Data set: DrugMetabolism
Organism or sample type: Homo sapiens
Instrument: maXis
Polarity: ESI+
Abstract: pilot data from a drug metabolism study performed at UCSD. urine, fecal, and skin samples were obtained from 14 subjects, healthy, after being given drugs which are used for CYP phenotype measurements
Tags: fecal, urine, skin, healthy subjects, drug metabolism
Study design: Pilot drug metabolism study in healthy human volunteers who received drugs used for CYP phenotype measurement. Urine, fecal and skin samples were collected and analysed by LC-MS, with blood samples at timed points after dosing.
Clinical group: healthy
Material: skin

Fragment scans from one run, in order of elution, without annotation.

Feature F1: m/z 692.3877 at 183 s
97.0246[4]
101.0892[4]
133.0827[5]
144.0790[7]
183.0985[5]
188.1036[8]
232.1324[9]
265.1370[4]
284.1524[5]
291.1695[4]
294.1748[4]
324.8532[4]
350.2182[4]
351.2167[6]
361.7207[4]
375.7414[4]
379.1765[4]
437.1306[5]
461.8120[4]
479.9461[4]
504.3245[4]
661.3971[6]
681.3935[8]
681.8932[4]
689.3724[8]
689.9038[9]
690.4069[10]
692.3865[100]

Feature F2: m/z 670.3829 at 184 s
83.0433[9]
89.0557[29]
133.0818[44]
155.0980[17]
165.0756[12]
177.1138[13]
178.1134[9]
181.1010[9]
193.0916[12]
195.0997[16]
199.1255[15]
221.1198[10]
232.1224[21]
243.1537[11]
244.1575[14]
245.1549[10]
251.1599[11]
269.1452[9]
281.1483[9]
337.1086[9]
371.2010[12]
448.2668[9]
463.2648[11]
467.2719[10]
573.3460[9]
667.3830[15]
668.3961[11]
670.3748[100]

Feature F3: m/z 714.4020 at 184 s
89.0558[6]
95.0438[6]
139.0671[5]
144.0767[5]
173.0943[5]
177.1209[6]
219.1413[5]
273.1453[6]
297.1828[6]
298.1889[5]
299.1638[6]
334.1833[5]
349.2043[6]
353.1512[6]
365.1955[7]
404.2261[5]
410.6568[6]
461.2631[5]
490.0718[5]
504.3121[6]
529.3290[6]
572.0305[5]
628.3830[7]
711.3881[8]
711.9096[14]
712.4229[9]
712.8941[7]
714.3987[100]

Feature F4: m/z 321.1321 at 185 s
107.0407[2]
127.0714[4]
139.0706[2]
153.0929[3]
162.1309[2]
163.0728[2]
181.0483[2]
185.0914[2]
190.9533[2]
199.0905[3]
210.0693[3]
230.0710[5]
231.0979[3]
238.1254[3]
242.1335[2]
243.1029[5]
245.1203[3]
247.0654[2]
249.1927[3]
265.0977[2]
276.2036[2]
281.0058[2]
293.0490[2]
305.2236[2]
319.1181[22]
319.1502[12]
319.2005[2]
321.1317[100]

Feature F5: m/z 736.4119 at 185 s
127.0714[10]
144.0748[13]
151.0763[18]
195.1036[10]
221.1510[12]
233.1334[10]
289.1676[14]
309.1988[10]
349.1845[15]
351.2229[10]
365.1519[11]
369.2226[11]
393.1885[12]
421.2042[10]
421.2683[11]
445.7712[11]
456.2959[11]
459.2709[15]
463.9594[13]
571.5074[13]
584.7666[11]
601.3399[10]
619.8624[10]
639.3745[10]
700.2046[11]
728.1590[11]
734.4453[16]
736.4119[100]

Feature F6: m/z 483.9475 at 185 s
89.0555[100]
124.0756[43]
133.0824[85]
146.0892[61]
166.0892[66]
177.1098[52]
186.0759[25]
217.1075[26]
221.1346[51]
223.0323[28]
227.1422[28]
233.0772[36]
243.0896[26]
249.1230[27]
249.1500[28]
264.7809[37]
268.0714[31]
277.1447[41]
278.1453[27]
327.0493[27]
334.2864[39]
344.6592[29]
423.2291[28]
437.1642[28]
442.1741[42]
481.2407[99]
481.9263[60]
482.2395[64]

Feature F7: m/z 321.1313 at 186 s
81.0271[3]
121.0636[3]
130.0626[3]
133.0462[4]
135.0714[4]
135.0829[4]
138.0942[3]
140.0685[3]
153.0469[3]
175.0253[3]
206.0806[3]
222.1558[4]
226.8290[4]
232.0395[3]
233.1035[3]
236.1193[3]
245.0001[3]
245.1194[3]
255.8820[4]
263.1165[5]
274.1285[3]
281.0263[3]
281.0648[4]
283.1241[3]
301.0276[3]
303.0345[4]
319.1240[7]
321.1340[100]

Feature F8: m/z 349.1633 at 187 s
109.0580[5]
111.0746[4]
141.1673[5]
165.0541[4]
166.0675[7]
170.0886[4]
171.0985[7]
175.0666[4]
177.0549[5]
181.0479[4]
190.1276[4]
209.0754[5]
217.0935[4]
217.1267[4]
219.1404[5]
228.1023[4]
230.0491[7]
239.1053[4]
242.1455[3]
244.9729[5]
247.0822[3]
271.0299[4]
287.1254[4]
291.0799[4]
293.1690[8]
305.1108[6]
347.1812[22]
349.1629[100]

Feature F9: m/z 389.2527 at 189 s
105.0635[3]
107.0874[2]
109.0591[2]
121.0627[3]
123.1119[2]
125.0557[3]
135.0957[2]
144.9887[2]
149.0169[2]
153.0527[2]
167.1075[3]
179.0043[3]
189.0740[2]
197.0235[2]
202.0892[3]
229.1512[3]
231.0951[2]
251.1239[2]
273.1258[3]
273.1589[3]
313.1768[2]
334.1687[3]
336.0844[2]
340.1842[2]
341.1356[5]
358.1492[2]
359.1677[2]
389.2519[100]

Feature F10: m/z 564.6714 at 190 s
89.0657[10]
131.0691[11]
133.0791[11]
144.0681[10]
164.1011[12]
177.1110[18]
199.1252[18]
201.2453[10]
221.1360[16]
249.1429[45]
250.1100[11]
265.1427[15]
265.1736[11]
275.1382[12]
309.1689[24]
334.1567[12]
337.0723[12]
337.1065[100]
338.3134[10]
364.1078[14]
366.2122[10]
392.1660[10]
405.1162[12]
437.2150[11]
439.2273[10]
483.2695[10]
537.1130[10]
562.9714[11]

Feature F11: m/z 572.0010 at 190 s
89.0553[9]
120.0812[10]
133.0872[10]
137.0503[12]
161.1145[10]
166.0856[20]
182.0980[11]
188.1056[10]
189.0851[11]
195.0882[15]
199.1111[11]
232.1332[15]
233.0807[28]
234.0745[11]
261.1065[11]
264.1343[10]
267.1581[13]
315.1998[10]
337.1046[50]
349.6799[10]
354.2062[10]
365.1350[100]
365.1952[10]
366.1389[26]
414.2442[10]
450.2307[11]
570.3130[12]
570.3447[11]

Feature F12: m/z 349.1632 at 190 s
105.0310[2]
121.0983[2]
125.0906[3]
149.0555[1]
151.0956[2]
165.0883[1]
166.0252[2]
193.0834[2]
195.0282[2]
205.1241[2]
207.0652[1]
212.0691[2]
213.1298[2]
213.1512[2]
217.1578[2]
229.1440[2]
231.9605[2]
244.0812[2]
251.0813[1]
274.1257[3]
284.8829[1]
313.9901[2]
315.2041[2]
321.8843[2]
347.1163[2]
347.1492[3]
347.1824[4]
349.1641[100]

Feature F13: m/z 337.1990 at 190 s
99.0766[2]
111.0776[1]
125.0949[2]
132.0733[2]
138.1010[1]
145.0997[1]
167.1036[2]
174.1353[1]
183.0990[2]
183.1370[1]
201.1284[1]
223.0991[1]
224.9955[1]
241.0709[1]
247.0814[2]
263.1511[1]
265.1111[2]
269.0581[1]
273.1155[2]
275.1429[1]
285.0674[2]
290.1933[2]
297.0488[1]
317.2165[2]
319.1638[1]
331.2257[1]
335.1847[14]
337.1989[100]

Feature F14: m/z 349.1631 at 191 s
125.0961[4]
144.0543[3]
148.1165[4]
153.0864[4]
164.0760[5]
175.1161[4]
177.0916[4]
201.0644[4]
204.0673[4]
207.0663[3]
215.2657[5]
220.0961[5]
221.1579[4]
225.1023[4]
233.0758[4]
237.0631[4]
245.0745[4]
253.1111[4]
275.1244[4]
280.0426[4]
310.1363[4]
312.1831[5]
331.2007[5]
334.1932[6]
347.1307[6]
347.1797[11]
347.2301[4]
349.1652[100]

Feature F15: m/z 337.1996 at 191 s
95.0812[2]
105.0300[2]
121.1001[2]
123.0802[3]
125.0624[2]
133.1017[2]
137.0574[2]
141.9554[2]
155.1027[2]
158.9241[2]
194.1233[2]
197.1128[2]
201.1695[2]
204.1477[2]
230.0641[3]
239.0414[2]
239.1126[2]
255.1286[2]
277.1391[2]
278.0957[2]
284.0609[2]
290.1495[3]
292.1404[3]
295.0455[2]
297.0371[2]
322.1319[2]
335.1827[16]
337.1995[100]

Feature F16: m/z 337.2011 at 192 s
105.0667[3]
109.0599[5]
141.0920[4]
155.1203[3]
179.0307[5]
205.0893[4]
207.0554[4]
215.0274[4]
220.1083[6]
223.1359[4]
225.1166[4]
230.1269[4]
245.0688[4]
245.1475[4]
253.1420[5]
263.0689[4]
264.0781[5]
265.1391[4]
288.1801[3]
290.1772[6]
295.0808[5]
302.9842[3]
311.0549[3]
313.0548[3]
320.2263[4]
321.2610[4]
335.1833[44]
337.1994[100]

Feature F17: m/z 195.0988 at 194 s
89.0534[3]
102.9483[6]
133.0134[3]
135.0816[3]
136.8320[3]
137.0438[3]
137.1224[3]
137.1403[3]
149.0474[3]
152.1135[3]
153.1070[3]
159.1132[3]
160.0512[4]
161.1002[7]
163.1126[3]
167.0331[5]
175.0948[5]
175.1683[3]
175.8359[3]
190.0051[3]
193.1007[3]
195.0977[100]

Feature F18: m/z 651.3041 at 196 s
107.0477[10]
145.0828[22]
177.0849[6]
191.0928[12]
231.1369[6]
254.1556[6]
281.1530[7]
294.1471[6]
299.1596[7]
307.1612[8]
309.1713[12]
325.1945[7]
335.1458[7]
335.1826[30]
336.1826[12]
337.1030[100]
337.1893[9]
338.1080[10]
338.1380[7]
351.1398[6]
352.1624[7]
376.9883[7]
427.1642[6]
455.2635[6]
468.7637[9]
576.2247[7]
606.2797[7]
649.3356[10]

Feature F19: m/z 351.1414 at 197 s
83.0447[13]
95.0832[10]
119.0767[10]
121.0619[11]
145.0926[14]
149.0990[10]
160.0359[13]
163.0723[10]
167.1056[10]
176.1130[9]
183.0930[9]
224.1213[10]
248.1334[19]
251.1232[10]
252.0701[11]
261.1353[12]
269.1669[15]
272.0430[11]
291.1174[40]
294.1769[10]
297.2553[11]
314.2682[11]
315.1871[14]
333.2029[12]
335.1966[12]
349.1638[19]
349.2006[96]
351.1396[100]

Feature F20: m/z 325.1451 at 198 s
85.0218[7]
109.0583[7]
115.0517[7]
123.0789[18]
125.0946[7]
133.0631[18]
146.0327[12]
147.0805[10]
151.0955[8]
153.0529[23]
153.1249[7]
177.0510[9]
178.0571[14]
189.0800[7]
190.1248[8]
191.1082[7]
200.0823[8]
221.1174[7]
221.1494[7]
239.1457[7]
245.2038[7]
261.1804[7]
287.1600[9]
289.1761[7]
307.1927[8]
323.1403[9]
323.1832[42]
325.1424[100]

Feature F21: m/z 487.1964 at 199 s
101.0545[4]
105.0300[6]
123.0808[4]
133.0609[6]
133.0842[3]
183.0972[3]
191.0664[5]
219.0576[4]
219.1036[6]
220.1054[3]
226.1556[3]
245.1387[3]
245.1578[5]
249.1478[26]
250.1526[5]
251.1579[13]
261.1090[100]
262.1189[11]
265.1163[4]
279.1459[4]
285.0338[5]
325.1420[98]
326.1461[15]
340.8655[4]
397.1638[5]
483.8844[5]
485.1884[4]
485.2311[7]

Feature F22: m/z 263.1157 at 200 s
123.0383[3]
139.0048[2]
139.0296[7]
151.0775[3]
156.9960[2]
168.1537[2]
176.1517[2]
203.1100[4]
234.2755[2]
235.0550[2]
237.2759[3]
245.1263[3]
261.1096[100]
261.1989[2]
263.1171[34]

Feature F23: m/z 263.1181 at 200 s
121.0663[3]
157.0555[2]
201.0975[2]
203.1128[2]
232.1244[2]
245.1535[8]
260.9908[2]
261.0739[4]
261.1098[100]
263.1147[23]

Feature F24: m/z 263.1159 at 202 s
261.1098[100]
263.1167[23]

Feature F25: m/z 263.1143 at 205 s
261.1095[100]
263.1146[27]

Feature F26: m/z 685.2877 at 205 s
124.9909[6]
131.0791[6]
141.0896[7]
192.8479[6]
261.1064[10]
295.0904[12]
297.1759[6]
313.0971[15]
328.1935[9]
350.2247[6]
353.2354[12]
409.2308[7]
411.2125[6]
427.1427[7]
447.1700[100]
448.1740[37]
449.1616[7]
449.1959[13]
449.2518[8]
465.1789[69]
466.1872[32]
479.9778[9]
491.5155[10]
515.1946[14]
516.1934[13]
523.2973[6]
525.7637[6]
564.1293[7]

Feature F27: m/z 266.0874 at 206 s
77.0344[9]
90.9499[10]
105.0319[56]
125.0544[9]
128.1127[10]
136.9632[17]
138.0233[13]
146.9730[13]
148.9863[19]
163.0757[53]
163.1045[11]
180.9853[12]
182.9693[41]
192.9760[12]
193.9745[19]
196.9807[13]
204.9713[9]
207.0246[25]
209.0054[9]
221.0146[14]
223.2031[11]
229.9953[10]
235.0075[17]
236.0070[19]
246.1028[11]
251.0025[13]
253.0170[100]
254.0170[38]

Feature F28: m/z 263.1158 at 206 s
261.1091[100]
263.1152[22]

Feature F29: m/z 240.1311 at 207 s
105.0301[23]
117.0882[12]
163.0739[100]
164.0769[7]

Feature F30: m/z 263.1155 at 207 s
261.1096[100]
263.1172[25]

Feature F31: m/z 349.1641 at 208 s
79.0493[6]
93.0292[8]
111.0731[5]
113.0557[6]
129.0520[8]
161.0960[9]
164.0719[5]
184.0936[6]
191.0912[8]
194.1141[7]
200.1543[8]
204.1636[6]
215.0699[5]
221.1230[6]
229.0721[5]
233.0788[30]
264.2082[7]
267.1180[5]
287.0829[10]
287.9974[6]
288.2074[6]
302.1433[6]
315.1933[10]
318.0139[7]
331.1940[5]
347.1525[18]
347.1821[36]
349.1634[100]

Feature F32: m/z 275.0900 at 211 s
83.0337[9]
99.0769[7]
119.0801[6]
125.0573[6]
147.0043[8]
149.1228[7]
157.0793[17]
168.0642[7]
173.1019[7]
195.9148[15]
213.2219[14]
221.1548[6]
237.1965[7]
247.0865[6]
247.1251[10]
248.1000[7]
253.0065[7]
257.1555[7]
259.2026[10]
261.0695[7]
263.1022[7]
265.0640[5]
275.0868[100]

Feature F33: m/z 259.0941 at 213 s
215.0269[1]
259.0944[100]

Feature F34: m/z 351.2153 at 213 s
95.0815[4]
119.0450[4]
123.0780[4]
125.0554[5]
149.0617[4]
155.1011[4]
207.0978[5]
209.1221[4]
211.0973[5]
233.0687[4]
234.1035[4]
237.1555[4]
250.1185[4]
252.1240[5]
262.0817[5]
265.1783[4]
275.0352[4]
285.0496[4]
291.1586[7]
298.9898[4]
310.1172[4]
315.1850[6]
316.0898[4]
331.2009[5]
333.1518[5]
333.1960[4]
349.1964[15]
351.2101[100]

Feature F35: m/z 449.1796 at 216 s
89.0544[2]
111.0396[2]
123.0397[3]
133.0603[5]
136.0067[2]
184.9926[2]
227.1288[3]
234.0633[2]
245.1223[2]
259.1519[5]
261.1545[2]
277.1577[2]
284.1409[3]
291.1597[3]
293.0836[3]
317.1368[2]
325.2338[2]
327.1373[2]
369.1968[2]
385.2644[2]
429.2506[3]
429.2917[2]
430.2491[3]
446.2601[2]
447.2017[4]
447.2348[11]
447.2736[7]
449.1776[100]

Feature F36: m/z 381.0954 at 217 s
123.0798[10]
124.0757[5]
125.0572[7]
127.0722[12]
133.1017[6]
139.1045[6]
143.1037[12]
147.0417[6]
149.0583[10]
181.0875[6]
195.1288[7]
202.1646[7]
202.9411[8]
205.1224[10]
219.0958[8]
221.1479[7]
233.0807[61]
234.0845[6]
265.0478[6]
267.0865[6]
281.1091[6]
284.0714[6]
315.0998[6]
326.2211[6]
343.1924[6]
363.2487[8]
379.2036[20]
381.0996[100]

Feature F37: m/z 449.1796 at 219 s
89.0548[7]
105.0307[3]
109.1003[2]
135.1225[2]
149.0221[7]
149.0582[34]
150.0231[2]
150.0642[2]
193.0533[3]
193.0875[9]
194.0897[2]
229.0689[6]
231.1023[2]
232.0604[2]
237.0753[2]
246.1602[2]
257.0935[2]
258.0970[2]
261.1201[2]
280.1182[2]
333.0871[3]
335.1911[2]
341.1035[2]
385.1418[2]
446.2274[2]
447.2326[7]
447.2719[3]
449.1795[100]

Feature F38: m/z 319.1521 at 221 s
99.0768[3]
123.0803[2]
127.0690[3]
135.1138[2]
151.0508[3]
160.0871[3]
163.0827[3]
176.0513[3]
183.1023[2]
185.0911[3]
194.9484[4]
197.0928[3]
197.1138[3]
213.0461[4]
219.0973[4]
221.0378[2]
225.1140[3]
228.9109[2]
235.0918[2]
249.2180[3]
253.0939[3]
271.1100[3]
296.1987[2]
303.1179[3]
309.1711[3]
317.1668[5]
317.2159[7]
319.1517[100]

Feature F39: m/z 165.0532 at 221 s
84.9558[5]
105.0309[14]
121.0284[12]
124.0861[3]
144.0010[8]
148.0813[2]
162.0066[3]
163.0247[3]
165.0517[100]

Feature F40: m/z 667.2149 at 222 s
213.0853[21]
227.1409[24]
287.1635[28]
313.1805[19]
325.1747[18]
337.1078[62]
338.1084[21]
349.2063[24]
353.0584[23]
353.1012[61]
353.2245[20]
354.1096[63]
359.1067[18]
381.1029[20]
411.1896[24]
455.1995[23]
457.5310[18]
507.2192[18]
549.2358[31]
550.2506[23]
561.3387[25]
585.1486[20]
609.2472[100]
644.3172[20]
664.3817[23]
665.2672[24]
665.3784[75]
665.4348[38]

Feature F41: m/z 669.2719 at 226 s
169.0988[4]
310.1519[3]
337.1069[5]
337.2234[2]
339.1151[1]
353.1063[6]
369.1548[1]
401.1407[1]
418.1280[1]
429.1931[2]
464.1790[1]
486.4311[1]
489.2133[6]
490.2121[3]
491.5706[1]
549.2373[10]
550.2325[3]
583.0502[1]
607.2293[1]
609.2522[18]
610.2678[6]
611.2764[2]
665.4188[1]
666.4224[1]
667.2697[2]
667.3214[2]
667.3997[2]
669.2726[100]

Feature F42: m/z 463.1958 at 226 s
99.0414[2]
149.0596[3]
171.0888[2]
177.1305[3]
193.1230[3]
197.0410[2]
249.1033[3]
250.1478[3]
253.0696[3]
261.1295[2]
273.1643[4]
289.1297[3]
319.2091[3]
335.1476[3]
347.1066[3]
347.1801[2]
351.2384[3]
360.0114[2]
361.1383[2]
379.1658[3]
386.2760[2]
389.2049[2]
402.2323[3]
405.6982[2]
460.2406[3]
461.2228[9]
461.2919[6]
463.1971[100]

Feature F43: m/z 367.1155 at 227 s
75.0396[5]
117.0461[5]
121.0953[4]
122.0085[4]
133.0957[4]
135.0462[4]
143.1044[4]
149.0557[4]
149.0956[5]
185.0961[8]
191.1281[5]
208.0635[6]
227.0718[4]
227.1411[4]
243.0973[4]
291.1603[5]
294.1327[6]
304.0612[4]
305.1428[4]
309.1624[8]
321.1982[4]
322.1372[4]
343.1236[5]
347.2210[7]
351.2470[4]
351.2732[4]
365.1364[100]
367.1136[29]

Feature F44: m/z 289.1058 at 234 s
83.0786[4]
84.0842[7]
127.1084[4]
151.0666[7]
151.1050[5]
158.0518[7]
159.0256[8]
159.0450[5]
165.0881[8]
178.0877[9]
192.0693[5]
193.0848[8]
193.1490[5]
204.1384[5]
215.0871[6]
228.1154[5]
239.0612[4]
243.1323[6]
249.1161[6]
253.1566[5]
266.0746[4]
268.9350[8]
270.1230[9]
271.1332[4]
277.1363[6]
282.1585[6]
287.1569[6]
289.1036[100]

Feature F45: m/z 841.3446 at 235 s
173.0993[1]
276.1479[1]
279.1779[1]
287.1426[1]
339.2010[1]
421.1942[3]
481.2240[1]
501.1758[1]
541.2378[1]
601.2708[2]
611.3041[1]
661.2931[1]
662.2786[1]
666.3232[1]
686.8140[1]
721.2987[4]
722.3062[2]
729.9382[1]
741.3171[1]
781.3180[15]
782.3247[7]
782.3702[1]
782.5650[1]
783.3242[2]
837.4085[1]
839.3466[1]
839.4368[2]
841.3469[100]

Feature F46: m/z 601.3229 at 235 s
117.0899[21]
166.1651[6]
175.1324[9]
183.0895[8]
185.1328[6]
227.1222[10]
261.1057[8]
288.1120[5]
291.2109[6]
337.1049[7]
341.1685[7]
353.2049[8]
365.1360[29]
366.1503[9]
387.2303[5]
398.2383[6]
409.2223[7]
410.2313[8]
413.2169[13]
445.2162[6]
518.3522[5]
541.4100[6]
583.3082[14]
584.3050[11]
598.2772[10]
598.3287[100]
599.3281[22]
599.6128[6]

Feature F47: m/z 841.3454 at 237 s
167.0709[1]
180.0888[1]
221.1198[1]
279.1758[1]
298.1978[1]
339.1895[1]
340.1919[1]
399.2184[1]
541.2359[1]
601.2686[1]
602.2753[1]
641.5564[1]
661.2877[2]
662.2854[1]
721.3013[4]
722.3083[1]
781.3250[17]
782.3328[6]
783.3370[3]
839.3049[1]
839.4382[1]
841.3453[100]

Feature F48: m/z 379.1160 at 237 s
111.0342[3]
113.0890[3]
123.0357[4]
127.1073[3]
133.0708[3]
165.0872[2]
168.0875[3]
189.1268[3]
196.0652[3]
210.1132[3]
210.1784[3]
211.0865[4]
235.1772[3]
237.1102[3]
247.1323[3]
249.1459[3]
257.1987[3]
261.1080[5]
261.1470[3]
265.1154[3]
296.2254[3]
301.1470[3]
341.1992[3]
349.1642[3]
355.0960[5]
377.2050[5]
377.2567[5]
379.1175[100]

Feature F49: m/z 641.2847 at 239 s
149.0994[5]
227.1238[8]
245.0762[6]
259.1692[6]
282.1714[7]
289.1335[5]
301.0956[7]
303.1433[8]
337.1046[15]
351.1495[6]
361.2129[8]
365.1446[10]
367.2107[6]
370.0993[7]
381.3116[7]
411.0901[6]
415.1558[7]
453.1771[36]
459.8200[6]
471.1797[6]
475.1979[6]
494.2078[6]
596.2919[7]
605.3229[5]
625.3706[6]
639.3436[13]
639.4578[6]
641.2849[100]

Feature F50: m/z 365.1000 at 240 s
79.0539[2]
99.0450[2]
145.1009[2]
147.0257[2]
149.0074[3]
153.0527[2]
155.1048[2]
156.1047[2]
162.9751[2]
173.1358[2]
178.1049[3]
180.9871[5]
183.1095[2]
189.1675[2]
195.1073[2]
213.0762[2]
230.1445[2]
233.1888[2]
243.0800[2]
248.1642[2]
252.0197[2]
271.0097[2]
276.1205[3]
283.0434[2]
303.1158[2]
363.1797[4]
363.2151[4]
365.1020[100]

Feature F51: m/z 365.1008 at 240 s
81.0687[5]
110.0697[4]
129.0539[5]
134.9772[4]
152.9928[5]
153.0831[4]
153.9954[4]
162.9756[7]
173.1343[5]
175.1113[5]
178.9994[4]
180.9899[36]
193.0872[8]
198.9966[6]
205.0945[4]
208.1068[5]
237.0681[7]
243.1010[7]
246.1445[5]
255.0578[5]
263.1315[4]
286.1050[4]
300.0454[4]
345.1346[4]
363.1709[7]
363.2128[12]
363.2467[5]
365.0987[100]
